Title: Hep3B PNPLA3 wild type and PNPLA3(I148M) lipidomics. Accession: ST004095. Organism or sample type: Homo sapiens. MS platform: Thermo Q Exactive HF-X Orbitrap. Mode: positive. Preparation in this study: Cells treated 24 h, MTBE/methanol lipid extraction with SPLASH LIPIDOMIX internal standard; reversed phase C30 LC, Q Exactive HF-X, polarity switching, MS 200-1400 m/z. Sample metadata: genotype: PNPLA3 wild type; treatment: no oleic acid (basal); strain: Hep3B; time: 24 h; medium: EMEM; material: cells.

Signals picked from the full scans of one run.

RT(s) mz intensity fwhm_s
1367 621.619 1.7e6 8
1367 1436.310 1.7e6 5
1367 1077.018 7.5e5 5
1367 1076.014 6.7e5 5
1367 551.504 5.8e5 9
1367 752.713 5.6e5 6
1368 1066.974 9.4e5 6
1369 1457.374 1.1e6 6
1369 776.728 9.2e5 5
1372 924.873 5.9e5 5
1373 1021.913 3.4e6 6
1373 1072.983 1.4e6 6
1373 1037.888 1.1e6 6
1373 986.885 6.3e5 35
1375 1046.968 3.4e6 6
1375 1011.870 2.8e6 5
1375 717.673 9.8e5 8
1375 1963.851 7.0e5 4
1376 577.518 1.4e6 6
1376 1032.985 1.0e6 7
1376 732.550 7.0e5 190
1377 1379.328 3.7e6 5
1377 698.681 8.9e5 5
1377 1671.591 7.0e5 5
1378 934.916 1.0e6 6
1378 663.639 8.5e5 144
1378 1028.916 6.9e5 149
1379 969.882 6.1e6 6
1379 1020.952 2.3e6 6
1379 691.660 1.8e6 8
1379 551.504 8.7e5 6
1379 579.536 7.6e5 4
1379 1645.575 6.3e5 4
1380 986.855 1.2e6 5
1385 1030.974 1.5e6 15
1388 1071.005 9.9e5 7
1389 1004.958 5.5e6 8
1391 1331.251 2.5e6 6
1391 1241.021 8.8e5 6
1393 948.931 1.4e6 9
